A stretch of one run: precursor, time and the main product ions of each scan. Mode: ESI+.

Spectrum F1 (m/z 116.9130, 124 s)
78.4849 (47), 102.0102 (100)

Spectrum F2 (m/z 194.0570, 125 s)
72.9342 (4), 85.9462 (14), 107.0533 (12), 109.9678 (21), 111.9482 (10), 113.9642 (25), 113.9719 (10), 135.0442 (100), 136.9922 (5), 138.0648 (9), 138.0751 (5), 147.0780 (6), 149.0591 (9), 151.1079 (8), 153.0896 (5), 153.9802 (6), 154.0219 (6), 155.0309 (12), 155.9703 (4), 155.9798 (5), 157.0100 (13), 157.0246 (4), 157.0451 (7), 157.0690 (7), 158.0393 (6), 166.0518 (5), 167.0925 (4), 179.0548 (4)

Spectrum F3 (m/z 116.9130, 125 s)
69.4037 (50), 90.0366 (100)

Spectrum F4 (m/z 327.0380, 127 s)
78.9976 (5), 98.9840 (100), 140.9585 (5), 151.0520 (5), 153.0700 (6), 172.8622 (27), 181.0311 (5), 189.0240 (6), 202.8781 (7), 215.0298 (13), 215.8953 (22), 239.0957 (5), 241.1038 (5), 242.1273 (5), 246.8656 (26), 263.0810 (5), 269.0430 (5), 269.1273 (5), 271.1381 (5), 271.1504 (18), 280.9699 (7), 285.1047 (5), 285.1480 (7), 286.9976 (6), 288.9905 (5), 309.0723 (8), 310.0389 (11), 312.1754 (22)

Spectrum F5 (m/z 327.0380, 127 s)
98.9848 (100), 99.0614 (8), 153.0677 (14), 172.8602 (20), 202.8667 (6), 212.9312 (7), 233.0310 (8), 243.1187 (12), 244.8681 (7), 245.8724 (8), 246.8481 (9), 246.8668 (18), 246.9591 (6), 248.9751 (6), 251.0480 (6), 265.8738 (8), 268.8676 (19), 268.9842 (6), 271.1432 (7), 271.9121 (9), 280.9846 (6), 281.0464 (5), 281.0823 (14), 285.1324 (6), 288.0302 (5), 289.1617 (7), 310.9848 (10), 312.1675 (9)

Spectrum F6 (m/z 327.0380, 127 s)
80.9736 (17), 98.9821 (100), 98.9893 (29), 136.1177 (14), 163.1110 (15), 172.8624 (69), 174.9925 (30), 200.8852 (17), 202.8743 (37), 215.8969 (15), 219.9317 (13), 224.0454 (25), 229.1074 (16), 233.0367 (39), 237.9956 (16), 241.0933 (18), 242.1315 (22), 243.1083 (14), 244.1199 (23), 244.8707 (17), 246.8611 (49), 247.8542 (13), 249.0681 (17), 268.9853 (17), 285.0925 (20), 287.1518 (19), 288.9395 (29), 312.1817 (54)

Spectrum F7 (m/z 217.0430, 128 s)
63.9931 (58), 68.9729 (51), 133.9318 (84), 140.9503 (51), 141.0078 (100), 144.0113 (62), 147.0995 (78), 156.9177 (76), 168.2068 (59), 182.9121 (61), 201.0468 (87)

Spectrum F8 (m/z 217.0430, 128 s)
95.9625 (28), 100.9712 (94), 101.0263 (65), 106.9919 (36), 113.0187 (30), 116.9726 (39), 127.0742 (100), 128.9807 (96), 129.0146 (31), 130.9948 (53), 136.0077 (61), 149.0236 (42), 155.0684 (47), 155.9874 (47), 156.9615 (74), 157.0797 (44), 159.0226 (47), 175.0569 (29), 175.1053 (24), 183.9369 (29), 189.0811 (25), 196.2069 (75), 199.0531 (64), 200.0820 (28), 201.0354 (29), 201.0472 (84), 201.0897 (47)

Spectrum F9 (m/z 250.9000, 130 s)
63.9141 (11), 76.9472 (11), 98.9872 (27), 107.0885 (25), 109.1383 (13), 122.0352 (14), 131.0450 (13), 166.9518 (13), 168.9496 (11), 169.0097 (15), 183.0206 (18), 183.9290 (27), 190.9908 (13), 191.0350 (11), 192.9798 (100), 193.0060 (61), 202.9000 (14), 209.0115 (24), 211.0221 (11), 211.0595 (23), 212.9408 (18), 213.0174 (16), 219.1708 (15), 228.0228 (16), 237.3015 (13)

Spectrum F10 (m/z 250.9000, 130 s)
69.0715 (11), 98.9861 (40), 111.0964 (14), 116.9727 (11), 125.0553 (12), 149.0188 (16), 165.0255 (10), 169.0464 (16), 169.9021 (9), 170.0678 (13), 189.0423 (10), 191.0127 (10), 192.9751 (19), 192.9890 (18), 193.0059 (100), 193.9756 (14), 193.9840 (12), 194.9521 (66), 194.9683 (11), 195.0091 (11), 209.9781 (19), 211.0248 (11), 211.0529 (13), 212.0624 (31), 214.0007 (22), 215.9566 (12), 233.0905 (11), 237.0429 (10)

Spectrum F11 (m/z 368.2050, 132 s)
60.0860 (25), 76.0439 (22), 126.8446 (23), 145.1879 (82), 156.8083 (21), 157.0916 (22), 193.0034 (24), 197.0233 (31), 198.0461 (24), 201.8366 (31), 235.9568 (30), 250.8537 (38), 266.9918 (22), 279.0266 (24), 280.9889 (22), 281.9861 (29), 297.1864 (22), 303.1781 (24), 309.1456 (44), 311.9448 (23), 324.1755 (24), 326.1222 (28), 327.0786 (100), 328.0784 (45), 328.0941 (30), 329.9645 (25), 338.0940 (30), 355.6964 (23)

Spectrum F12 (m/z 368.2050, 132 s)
100.0836 (14), 188.0031 (16), 218.8231 (13), 241.0183 (21), 241.0930 (20), 261.9423 (27), 266.9936 (32), 269.8011 (13), 270.8546 (25), 278.8685 (16), 278.9492 (33), 280.9342 (30), 280.9800 (14), 280.9905 (50), 288.9646 (15), 300.1775 (14), 309.9434 (18), 323.1451 (15), 326.1834 (15), 326.1965 (21), 326.9617 (21), 326.9880 (31), 327.0780 (100), 327.1319 (15), 328.1079 (20), 329.0769 (19), 329.1338 (14), 355.0762 (20)

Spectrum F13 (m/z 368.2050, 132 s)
147.0673 (12), 229.0878 (12), 231.8341 (18), 239.9260 (14), 239.9815 (12), 240.1001 (15), 242.9066 (23), 247.0478 (12), 261.9285 (12), 263.1107 (13), 264.8864 (27), 266.9998 (20), 269.1194 (12), 280.9813 (72), 280.9943 (28), 284.8784 (16), 285.1757 (14), 289.8602 (22), 309.1654 (32), 309.9231 (23), 313.0353 (12), 327.0800 (100), 327.1316 (13), 327.1850 (45), 327.9635 (13), 330.1827 (56), 351.1893 (52), 355.0624 (32)

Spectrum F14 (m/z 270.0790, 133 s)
137.9606 (40), 139.9995 (34), 151.0076 (27), 160.9213 (24), 168.9189 (43), 169.0466 (46), 170.9223 (77), 172.9341 (27), 173.0975 (42), 183.9734 (26), 187.0483 (28), 192.9728 (50), 193.0457 (41), 210.9805 (28), 212.9677 (25), 213.0914 (26), 226.1396 (22), 226.9297 (59), 229.0683 (48), 231.0446 (45), 232.0492 (31), 233.0626 (58), 253.1254 (29), 253.9801 (28), 255.0502 (53), 255.1748 (100), 256.1215 (38), 256.1482 (63)

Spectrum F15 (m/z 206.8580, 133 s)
84.9589 (61), 93.0672 (23), 94.9634 (46), 96.9617 (28), 107.0534 (20), 119.0869 (30), 123.0949 (26), 126.9348 (22), 126.9851 (21), 128.9455 (23), 137.9585 (74), 138.9630 (60), 147.1210 (30), 149.0577 (64), 151.0346 (54), 164.9833 (26), 166.0691 (17), 167.9276 (44), 169.0078 (100), 169.0474 (51), 172.1070 (17), 184.9691 (31), 190.0298 (18), 191.0055 (31), 191.1146 (25), 192.0286 (19), 192.0857 (17), 192.1103 (36)

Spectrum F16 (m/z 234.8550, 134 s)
109.0225 (5), 109.0584 (4), 109.1044 (4), 121.0703 (7), 145.0207 (7), 150.9676 (33), 151.0266 (5), 152.9044 (8), 153.0187 (7), 155.0000 (5), 168.0133 (5), 174.1497 (6), 175.9192 (7), 176.9563 (7), 177.0593 (5), 179.0631 (5), 181.0363 (5), 188.0259 (5), 190.0198 (5), 192.9744 (14), 193.0050 (13), 194.9422 (5), 194.9527 (24), 195.9336 (100), 196.9283 (5), 197.0409 (23), 219.0594 (13), 221.0862 (7)

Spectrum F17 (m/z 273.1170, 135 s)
97.0842 (18), 105.0373 (11), 149.0179 (50), 149.9720 (15), 169.0579 (18), 169.8751 (14), 170.9929 (12), 177.0690 (12), 186.0968 (23), 188.9055 (100), 189.0209 (16), 190.9417 (11), 193.0118 (73), 200.0173 (11), 206.9127 (18), 211.0153 (11), 214.9212 (12), 215.0298 (11), 231.7933 (10), 234.0370 (19), 234.9160 (20), 235.0551 (10), 235.1724 (14), 244.9866 (11), 255.1754 (16), 257.0926 (20), 263.2367 (10)

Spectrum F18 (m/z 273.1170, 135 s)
137.9641 (41), 149.0178 (68), 149.9764 (24), 173.0074 (22), 179.1080 (21), 186.9126 (21), 187.0434 (22), 188.8995 (48), 188.9126 (70), 189.9191 (17), 190.0138 (19), 190.9488 (27), 193.0061 (100), 194.0048 (21), 195.0607 (19), 197.1129 (17), 203.9588 (20), 206.9164 (20), 221.1049 (16), 233.0913 (25), 234.0092 (60), 234.0728 (19), 234.9090 (74), 235.1673 (60), 235.1783 (19), 241.0115 (27), 254.0887 (34), 255.1781 (23)

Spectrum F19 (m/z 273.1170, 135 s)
119.0845 (30), 149.0134 (56), 160.9141 (19), 169.9609 (20), 171.0054 (20), 175.9233 (42), 188.9040 (85), 192.9601 (20), 193.0093 (100), 206.9137 (30), 214.1037 (59), 215.0869 (32), 216.9380 (24), 225.8658 (19), 230.1988 (21), 232.0498 (23), 234.0006 (34), 234.9048 (47), 234.9193 (41), 234.9906 (23), 235.0448 (25), 235.1735 (30), 235.9411 (19), 241.1352 (21), 255.1392 (25), 256.1483 (21), 257.0980 (28), 264.9053 (36)

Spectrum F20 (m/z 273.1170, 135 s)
81.0373 (19), 105.0370 (21), 140.8723 (17), 144.9208 (19), 149.0195 (40), 149.9125 (15), 149.9242 (15), 187.0604 (34), 187.0808 (24), 188.9057 (83), 189.0309 (18), 193.0067 (91), 193.9050 (48), 194.9613 (18), 195.0125 (20), 206.9070 (43), 206.9214 (28), 211.0143 (23), 213.0098 (21), 213.0374 (18), 213.1005 (28), 215.0930 (18), 225.8567 (18), 234.9130 (60), 235.0441 (35), 235.1790 (23), 255.1684 (35), 256.1529 (100)

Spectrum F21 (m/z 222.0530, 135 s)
55.9012 (8), 81.0788 (4), 91.0538 (4), 95.9769 (6), 97.9687 (100), 113.9654 (8), 139.9653 (6), 141.9243 (7), 141.9599 (38), 142.9906 (3), 150.9519 (3), 163.0374 (11), 163.0478 (4), 165.0142 (5), 182.9508 (5), 183.0190 (4), 183.9325 (4)

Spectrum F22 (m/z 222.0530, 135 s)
97.9692 (100), 100.9334 (7), 106.9909 (3), 113.9646 (11), 137.9611 (7), 137.9786 (4), 141.9577 (24), 142.9087 (10), 163.0390 (9), 165.0544 (4), 179.1117 (5), 182.9893 (4), 183.0138 (4), 183.0248 (3), 207.0291 (5)

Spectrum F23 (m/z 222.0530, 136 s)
56.9421 (3), 97.9696 (100), 98.9709 (6), 100.9342 (6), 113.9641 (3), 123.9418 (4), 135.0495 (4), 137.9666 (8), 138.9683 (3), 141.9579 (53), 142.9111 (4), 150.0988 (3), 163.0378 (11), 165.0142 (5), 165.0547 (9), 183.0258 (12), 183.9328 (11)

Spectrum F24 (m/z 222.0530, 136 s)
56.9430 (4), 91.0535 (4), 97.9695 (100), 100.9313 (4), 113.9636 (14), 138.9673 (14), 141.9590 (34), 142.9099 (6), 159.9700 (5), 163.0405 (13), 166.9608 (5), 182.9840 (4), 183.0239 (3), 183.9364 (7), 207.0309 (7)

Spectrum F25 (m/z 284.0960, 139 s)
130.0096 (13), 177.0640 (17), 180.0116 (15), 180.1748 (13), 202.9928 (13), 203.9075 (14), 213.8960 (19), 225.0726 (32), 227.0602 (15), 227.9114 (16), 228.0963 (26), 229.1056 (35), 242.1324 (15), 242.9215 (17), 243.0807 (100), 243.1245 (20), 245.0673 (12), 245.9128 (16), 245.9740 (13), 246.1019 (14), 246.1909 (17), 247.1118 (13), 248.0657 (18), 250.0510 (15), 266.9986 (13), 268.9735 (15), 270.1231 (15), 270.9752 (15)

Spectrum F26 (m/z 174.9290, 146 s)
68.0526 (21), 72.0403 (27), 72.9860 (33), 90.0974 (13), 94.9683 (15), 96.9607 (53), 97.0833 (33), 106.9894 (16), 106.9997 (32), 107.9391 (16), 109.9776 (13), 116.9781 (100), 119.0835 (26), 128.9480 (15), 132.9021 (16), 135.0457 (18), 137.9865 (23), 158.0013 (45)

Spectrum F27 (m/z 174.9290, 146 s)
53.9387 (5), 61.9581 (4), 72.9841 (14), 75.1015 (4), 93.9840 (7), 94.9669 (18), 96.9616 (70), 106.9915 (19), 109.9714 (6), 116.9770 (100), 117.0244 (5), 125.0594 (6), 128.9493 (23), 132.0767 (8), 134.0614 (9), 135.0451 (7), 135.0560 (9), 137.9678 (9), 137.9871 (47), 146.0825 (6), 147.1269 (4), 148.0725 (5), 151.0381 (6), 156.1537 (8), 158.0034 (7), 159.0447 (8), 159.1141 (6), 160.1003 (5)

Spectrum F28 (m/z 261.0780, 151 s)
97.0181 (12), 131.9544 (19), 135.0007 (20), 145.9246 (19), 149.0280 (15), 154.0967 (22), 157.0429 (19), 177.1007 (11), 179.9868 (11), 193.8353 (10), 199.9724 (13), 200.9763 (19), 203.0173 (14), 204.9510 (100), 223.9608 (14), 228.8807 (11), 235.9910 (12)

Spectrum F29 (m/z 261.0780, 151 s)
59.0058 (15), 81.0711 (15), 93.0719 (9), 128.9433 (12), 134.0071 (11), 135.1227 (11), 136.9291 (9), 136.9697 (9), 138.9986 (14), 144.0792 (9), 148.0147 (13), 160.9628 (80), 180.9555 (30), 198.9677 (11), 203.0752 (13), 204.9503 (100), 207.0282 (10), 217.0775 (14), 219.0423 (14), 221.9877 (21), 222.0289 (14), 222.1390 (13), 222.9567 (26), 223.0648 (13), 225.8850 (11), 227.0797 (31), 247.1374 (11), 259.1288 (23)

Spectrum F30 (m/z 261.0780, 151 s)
133.0021 (14), 133.9953 (9), 136.0825 (5), 139.9734 (6), 160.9578 (13), 162.9915 (25), 165.9328 (11), 173.0361 (8), 175.0541 (7), 175.1110 (8), 178.9478 (10), 180.9606 (12), 182.9021 (6), 183.0182 (12), 187.0773 (6), 191.0680 (6), 193.0385 (5), 202.1068 (6), 204.9502 (100), 205.0947 (14), 219.0526 (9), 220.9691 (6), 221.0031 (6), 221.0193 (6), 221.0347 (8), 222.9628 (15), 223.0518 (10), 225.0398 (11)

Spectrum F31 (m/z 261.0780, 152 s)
91.0600 (11), 132.9986 (39), 159.0295 (11), 160.9597 (46), 173.0234 (12), 175.0482 (13), 176.0099 (10), 176.9304 (13), 178.9714 (21), 179.0058 (11), 180.9613 (12), 180.9881 (15), 183.0135 (9), 185.1190 (10), 201.0140 (17), 204.9526 (100), 205.0844 (26), 207.0351 (9), 218.9119 (22), 219.0986 (10), 222.0011 (25), 222.9575 (40), 223.0154 (28), 223.0674 (24), 232.9737 (10), 242.1335 (14), 243.0814 (29), 247.1317 (17)

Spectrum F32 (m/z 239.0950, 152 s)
89.0619 (15), 94.0726 (7), 115.9743 (16), 118.9401 (8), 124.9299 (10), 129.0107 (12), 142.9064 (10), 153.0187 (15), 154.0475 (19), 155.0232 (19), 155.0332 (7), 165.9252 (17), 178.1567 (26), 183.0039 (8), 184.0587 (7), 196.9552 (9), 197.9282 (100), 197.9558 (10), 198.1850 (10), 199.0193 (65), 200.0217 (10), 200.0758 (16), 201.0315 (9), 201.2056 (7), 206.0404 (20), 221.0437 (7), 224.0818 (9), 224.1788 (17)

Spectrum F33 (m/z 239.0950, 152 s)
70.0637 (7), 105.0368 (8), 115.9842 (18), 121.0988 (8), 142.9004 (12), 147.1125 (9), 155.0222 (11), 156.9978 (9), 158.1512 (9), 162.0533 (7), 163.0425 (13), 171.0251 (14), 177.1115 (13), 179.0255 (18), 179.0408 (7), 181.1696 (8), 183.9322 (22), 184.0176 (15), 196.9265 (20), 197.0335 (39), 197.9271 (85), 198.9292 (10), 199.0167 (100), 199.9253 (8), 200.0188 (10), 200.2024 (8), 206.0332 (16), 224.1643 (7)

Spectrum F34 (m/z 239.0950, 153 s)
80.0383 (15), 89.0589 (14), 105.0358 (12), 115.0375 (24), 115.9751 (11), 115.9859 (12), 116.9665 (11), 138.0208 (14), 139.0895 (8), 154.9821 (11), 155.0279 (12), 159.0266 (12), 160.9815 (8), 161.1690 (17), 162.0523 (7), 169.1054 (9), 179.1464 (11), 183.9323 (9), 197.0434 (27), 197.9264 (61), 197.9654 (7), 198.9799 (11), 199.0156 (100), 200.0284 (11), 201.0367 (21), 201.1987 (9), 202.0219 (15), 206.0373 (40)

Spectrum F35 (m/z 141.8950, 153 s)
60.9876 (13), 102.0125 (100), 103.9563 (12), 120.0247 (8), 132.0383 (5)

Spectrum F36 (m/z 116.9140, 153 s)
77.0382 (91), 115.0546 (100)

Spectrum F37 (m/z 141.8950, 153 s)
60.9860 (16), 102.0145 (100), 103.9572 (19), 115.0512 (3), 120.0221 (6)

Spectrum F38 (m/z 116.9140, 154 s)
61.0121 (100), 102.0136 (59)

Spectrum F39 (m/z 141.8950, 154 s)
60.9876 (9), 102.0133 (100), 102.1277 (7), 103.0549 (4), 103.9557 (19), 120.0235 (11)

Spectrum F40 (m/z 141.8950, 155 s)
60.9860 (22), 102.0137 (100), 103.9553 (12), 104.0246 (6), 120.0229 (9)

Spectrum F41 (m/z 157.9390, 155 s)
106.9929 (39), 115.9888 (67), 129.0561 (43), 129.0777 (100), 130.0789 (67), 140.0860 (100)

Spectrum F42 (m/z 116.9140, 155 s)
117.0550 (49), 117.0743 (100)

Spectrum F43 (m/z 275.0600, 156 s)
95.0873 (10), 125.0999 (13), 127.9757 (13), 138.9617 (14), 144.9186 (24), 145.8766 (25), 149.0208 (21), 183.0275 (12), 188.9055 (100), 193.0067 (92), 193.9094 (27), 197.0370 (27), 201.0502 (94), 206.9188 (54), 207.9313 (28), 211.0160 (27), 216.9450 (12), 217.0961 (26), 232.8222 (23), 233.0634 (14), 233.1692 (15), 234.9114 (39), 234.9953 (11), 235.0515 (12), 235.1695 (59), 237.0237 (20), 242.1284 (16), 261.1275 (18)

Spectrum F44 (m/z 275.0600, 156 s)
105.0304 (11), 144.9132 (8), 145.0084 (9), 149.0216 (11), 163.9904 (12), 165.0092 (15), 171.1358 (15), 174.9711 (23), 188.9063 (18), 189.9088 (36), 193.0082 (100), 193.9099 (13), 194.0172 (20), 194.9046 (10), 194.9540 (14), 201.0446 (20), 206.9155 (30), 211.0136 (40), 215.0504 (21), 217.0998 (22), 217.1548 (15), 225.8544 (10), 233.0453 (10), 234.0296 (18), 234.9111 (32), 235.1698 (13), 242.1326 (8), 264.2433 (9)

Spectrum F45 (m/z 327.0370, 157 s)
98.9808 (50), 98.9895 (35), 172.8638 (27), 186.8521 (6), 195.9326 (100), 195.9906 (9), 197.9277 (8), 198.9049 (6), 202.8660 (8), 202.8772 (16), 226.8628 (8), 233.0434 (8), 233.8859 (14), 242.1330 (6), 243.1107 (6), 244.8763 (7), 245.1162 (7), 246.8525 (15), 246.8677 (24), 269.0377 (8), 271.1504 (9), 281.1529 (8), 285.0630 (8), 285.1282 (8), 287.0699 (7), 287.1859 (11), 288.9795 (7), 292.9595 (7)

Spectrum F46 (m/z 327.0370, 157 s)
80.9729 (10), 98.9829 (100), 152.0641 (8), 162.1040 (10), 172.8520 (17), 174.9224 (7), 174.9940 (15), 195.9334 (72), 196.9322 (8), 197.9243 (27), 200.9400 (9), 202.8712 (13), 213.8643 (7), 213.9433 (18), 238.0777 (8), 243.0148 (10), 246.8735 (8), 268.8784 (7), 269.0075 (16), 269.1573 (14), 270.9761 (12), 281.0977 (11), 285.0898 (15), 285.1163 (8), 285.1783 (12), 286.1284 (8), 288.2102 (13), 310.1708 (13)

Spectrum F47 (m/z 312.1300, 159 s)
76.9935 (19), 134.0935 (18), 156.8904 (16), 158.9371 (23), 175.0808 (13), 184.9296 (15), 186.9023 (17), 214.2264 (41), 229.1037 (100), 230.1030 (21), 232.7333 (13), 234.8267 (22), 248.1217 (13), 253.7327 (27), 267.0345 (13), 271.1124 (26), 271.1378 (14), 273.1154 (15), 275.0509 (17), 278.9464 (27), 298.1649 (32)

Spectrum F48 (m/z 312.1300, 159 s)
95.0815 (17), 97.9714 (23), 124.9187 (38), 129.1699 (18), 137.8800 (17), 154.0940 (19), 159.0274 (25), 168.8641 (31), 195.9877 (20), 210.9889 (22), 213.8623 (29), 223.8634 (85), 229.1068 (100), 230.0466 (17), 230.1049 (33), 233.0232 (41), 233.9153 (48), 234.8753 (22), 256.0426 (30), 256.9557 (19), 257.0331 (21), 257.0485 (36), 270.1298 (86), 271.1273 (22), 272.1134 (19), 273.1129 (36), 289.1492 (36), 297.1224 (39)

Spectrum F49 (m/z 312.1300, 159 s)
79.0569 (16), 121.0981 (24), 157.0515 (15), 172.0148 (15), 188.8802 (15), 196.0258 (29), 213.8620 (50), 213.8729 (55), 214.9200 (14), 214.9682 (34), 227.0622 (19), 227.0802 (14), 228.9002 (36), 229.1021 (100), 230.9291 (30), 253.0176 (33), 256.9183 (17), 266.0514 (19), 268.1318 (29), 268.7906 (14), 270.1286 (19), 271.1273 (15), 273.9948 (17), 275.0431 (34), 276.2107 (15), 293.0475 (15), 295.1129 (14), 298.1574 (14)

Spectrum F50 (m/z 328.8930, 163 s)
98.9867 (21), 164.8757 (12), 172.8591 (14), 175.9989 (8), 195.9312 (100), 196.9377 (8), 197.1264 (8), 197.9324 (13), 202.8741 (14), 205.1275 (8), 217.8713 (9), 223.8886 (7), 232.9140 (7), 246.0480 (11), 246.8618 (18), 249.0676 (15), 250.8596 (8), 254.8704 (20), 254.8842 (7), 267.0831 (13), 268.0815 (7), 271.1355 (24), 271.1592 (21), 272.9839 (7), 273.0763 (8), 302.0966 (19), 312.1869 (10), 313.1662 (7)

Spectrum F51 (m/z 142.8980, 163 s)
60.9868 (12), 102.0127 (100), 103.0180 (4), 103.9555 (40), 105.9529 (17), 120.0289 (7), 128.0618 (4)

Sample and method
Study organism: Lecanicillium psalliotae
Acquired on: Xevo TQ MS
Strain: H35
Title: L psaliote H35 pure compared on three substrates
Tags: Hyperparasite fungi
Repository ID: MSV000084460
